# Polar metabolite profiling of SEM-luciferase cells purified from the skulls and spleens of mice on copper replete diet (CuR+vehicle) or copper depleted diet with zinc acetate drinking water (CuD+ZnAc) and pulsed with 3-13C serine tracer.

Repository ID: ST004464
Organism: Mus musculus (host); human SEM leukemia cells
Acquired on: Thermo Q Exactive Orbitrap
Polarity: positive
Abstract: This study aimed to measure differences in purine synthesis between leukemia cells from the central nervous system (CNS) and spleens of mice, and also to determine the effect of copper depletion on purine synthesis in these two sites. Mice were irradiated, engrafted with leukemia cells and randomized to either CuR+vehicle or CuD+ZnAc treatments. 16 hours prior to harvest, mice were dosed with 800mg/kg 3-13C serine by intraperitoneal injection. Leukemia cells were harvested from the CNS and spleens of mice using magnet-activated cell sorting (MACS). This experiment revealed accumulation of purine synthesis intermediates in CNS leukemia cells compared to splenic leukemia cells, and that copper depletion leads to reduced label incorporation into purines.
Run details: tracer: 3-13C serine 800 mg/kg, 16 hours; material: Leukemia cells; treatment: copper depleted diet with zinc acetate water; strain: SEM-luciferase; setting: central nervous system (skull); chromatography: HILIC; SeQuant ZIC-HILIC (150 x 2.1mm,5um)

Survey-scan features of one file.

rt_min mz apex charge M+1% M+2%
10.18 484.994 1.9e5 - - -
10.18 869.112 1.8e5 - - -
10.18 140.070 1.5e5 - - -
10.18 411.355 1.4e5 - - -
10.18 155.081 1.4e5 - - -
10.18 126.127 1.1e5 - - -
10.20 205.189 1.5e5 - - -
10.20 328.991 1.3e5 - - -
10.20 181.060 1.3e5 - - -
10.22 347.042 3.1e5 - - -
10.22 184.027 2.6e5 - - -
10.22 595.248 1.5e5 - - -
10.22 142.086 1.4e5 - - -
10.22 156.101 1.4e5 - - -
10.22 185.091 1.1e5 - - -
10.24 868.109 3.1e5 - - -
10.24 171.004 2.7e5 - - -
10.24 157.133 1.7e5 - - -
10.26 388.011 5.3e5 - - -
10.26 118.122 4.5e5 - - -
10.26 219.002 3.8e5 - - -
10.26 370.115 1.9e5 - - -
10.26 723.479 1.8e5 - - -
10.26 165.017 1.3e5 - - -
10.26 196.096 1.2e5 - - -
10.28 205.080 4.4e5 - - -
10.28 451.141 2.2e5 - - -
10.28 237.011 1.8e5 - - -
10.28 188.127 1.2e5 - - -
10.28 368.297 1.1e5 - - -
10.29 445.357 5.1e5 - - -
10.29 437.067 2.7e5 - - -
10.29 429.264 1.1e5 - - -
10.31 273.029 8.5e5 - - -
10.31 181.008 1.9e5 - - -
10.31 796.589 1.9e5 - - -
10.31 140.034 1.7e5 - - -
10.31 305.039 1.5e5 - - -
10.31 153.065 1.2e5 - - -
10.33 954.038 4.7e5 1 38 -
10.33 313.018 1.9e5 - - -
10.33 681.450 1.8e5 - - -
10.33 554.045 1.7e5 - - -
10.33 491.060 1.7e5 - - -
10.33 104.110 1.4e5 - - -
10.33 242.170 1.4e5 - - -
10.33 142.122 1.3e5 - - -
10.35 790.009 3.3e5 - - -
10.35 156.065 3.0e5 - - -
10.35 252.987 2.9e5 - - -
10.35 551.934 2.9e5 - - -
10.35 346.108 2.7e5 - - -
10.35 194.084 1.8e5 - - -
10.35 435.194 1.7e5 - - -
10.35 370.149 1.5e5 - - -
10.35 160.096 1.4e5 - - -
10.35 665.431 1.3e5 - - -
10.35 70.065 1.3e5 - - -
10.35 199.143 1.3e5 - - -
10.35 290.231 1.2e5 - - -
10.35 148.096 1.1e5 - - -
10.37 287.054 1.5e6 1 8 -
10.37 429.015 9.7e5 - - -
10.37 670.971 6.1e5 - - -
10.37 569.021 3.5e5 - - -
10.37 400.283 2.1e5 - - -
10.37 157.169 1.8e5 - - -
10.37 72.113 1.6e5 - - -
10.37 360.123 1.5e5 - - -
10.37 650.434 1.4e5 - - -
10.37 72.111 1.3e5 - - -
10.37 256.169 1.3e5 - - -
10.37 172.188 1.2e5 - - -
10.39 184.065 6.0e5 - - -
10.39 627.914 5.9e5 1 29 -
10.39 571.967 5.4e5 - - -
10.39 732.519 1.6e5 - - -
10.39 758.537 1.4e5 - - -
10.39 730.031 1.3e5 - - -
10.39 172.096 1.2e5 - - -
10.41 127.050 1.7e5 - - -
10.41 156.138 1.5e5 - - -
10.41 255.200 1.4e5 - - -
10.41 163.132 1.4e5 - - -
10.41 136.111 1.3e5 - - -
10.43 545.925 8.3e5 1 24 -
10.43 588.975 5.4e5 1 37 -
10.43 691.036 4.1e5 1 49 -
10.43 530.938 3.8e5 - - -
10.43 567.935 3.4e5 - - -
10.43 531.936 3.3e5 - - -
10.43 737.960 3.2e5 - - -
10.43 572.963 3.0e5 - - -
10.43 126.999 2.4e5 - - -
10.43 164.127 2.1e5 - - -
10.43 507.669 2.1e5 - - -
10.43 174.127 1.6e5 - - -
10.43 141.065 1.5e5 - - -
10.43 158.117 1.4e5 - - -
10.43 134.117 1.3e5 - - -
10.43 671.973 1.3e5 - - -
10.43 506.225 1.2e5 - - -
10.45 567.028 1.1e6 1 13 -
10.45 524.996 1.0e6 1 17 -
10.45 708.047 9.2e5 1 24 -
10.45 586.059 6.1e5 - - -
10.45 184.065 4.5e5 - - -
10.45 186.015 4.3e5 - - -
10.45 560.890 3.4e5 - - -
10.45 410.002 3.3e5 - - -
10.45 935.005 3.2e5 1 50 -
10.45 563.888 2.9e5 1 47 -
10.45 138.068 2.1e5 - - -
10.45 426.346 1.9e5 - - -
10.45 814.599 1.7e5 - - -
10.45 508.276 1.6e5 - - -
10.45 577.380 1.6e5 - - -
10.45 308.079 1.5e5 - - -
10.45 156.149 1.1e5 - - -
10.45 91.713 1.1e5 - - -
10.47 298.103 1.7e5 - - -
10.47 703.541 1.5e5 - - -
10.47 109.101 1.4e5 - - -
10.47 164.066 1.2e5 - - -
10.49 247.088 5.8e5 - - -
10.49 601.916 3.6e5 - - -
10.49 449.993 3.0e5 - - -
10.49 553.026 2.3e5 - - -
10.49 137.058 2.1e5 - - -
10.49 175.147 1.5e5 - - -
10.49 381.083 1.1e5 - - -
10.51 349.057 5.7e5 - - -
10.51 227.063 2.2e5 - - -
10.51 790.591 1.8e5 - - -
10.51 232.077 1.4e5 - - -
10.51 473.235 1.2e5 - - -
10.51 586.943 1.1e5 - - -
10.52 191.065 6.5e5 - - -
10.52 270.140 3.4e5 - - -
10.52 604.982 1.8e5 - - -
10.52 832.007 1.7e5 - - -
10.52 115.050 1.2e5 - - -
10.54 419.013 7.9e5 1 13 -
10.54 97.026 5.8e5 - - -
10.54 113.034 1.9e5 - - -
10.54 310.100 1.8e5 - - -
10.54 119.035 1.3e5 - - -
10.54 106.086 1.3e5 - - -
10.54 133.079 1.1e5 - - -
10.56 90.055 1.2e6 - - -
10.56 137.064 1.0e6 - - -
10.56 808.980 7.5e5 1 16 -
10.56 184.065 5.0e5 - - -
10.56 213.096 4.2e5 - - -
10.56 214.226 4.1e5 - - -
10.56 590.012 3.7e5 - - -
10.56 89.115 3.6e5 - - -
10.56 734.027 3.6e5 - - -
10.56 363.075 3.2e5 - - -
10.56 930.092 3.1e5 - - -
10.56 292.972 2.7e5 - - -
10.56 441.085 2.4e5 - - -
10.56 347.151 2.1e5 - - -
10.56 151.096 1.5e5 - - -
10.56 294.106 1.3e5 - - -
10.56 106.111 1.1e5 - - -
10.56 424.341 1.1e5 - - -
10.58 871.031 1.3e6 1 36 13
10.58 97.028 1.1e6 - - -
10.58 398.046 3.2e5 - - -
10.58 784.552 1.3e5 - - -
10.58 131.085 1.3e5 - - -
10.58 256.221 1.1e5 - - -
10.60 307.021 3.4e5 - - -
10.60 933.957 2.8e5 - - -
10.60 296.018 2.5e5 - - -
10.60 567.976 1.7e5 - - -
10.60 110.071 1.5e5 - - -
10.60 172.188 1.4e5 - - -
10.60 112.075 1.3e5 - - -
10.62 545.994 1.4e6 1 17 -
10.62 768.035 1.1e6 1 23 -
10.62 391.024 7.8e5 1 19 -
10.62 366.077 4.9e5 - - -
10.62 727.089 4.7e5 - - -
10.62 426.068 4.2e5 - - -
10.62 382.059 4.0e5 - - -
10.62 826.006 2.9e5 - - -
10.62 274.963 2.7e5 - - -
10.62 119.085 2.0e5 - - -
10.62 113.034 1.8e5 - - -
10.62 422.043 1.6e5 - - -
10.62 204.121 1.6e5 - - -
10.62 358.351 1.4e5 - - -
10.62 220.115 1.3e5 - - -
10.62 200.932 1.2e5 - - -
10.62 189.195 1.2e5 - - -
10.62 226.067 1.1e5 - - -
10.64 153.040 1.9e5 - - -
10.64 153.053 1.3e5 - - -
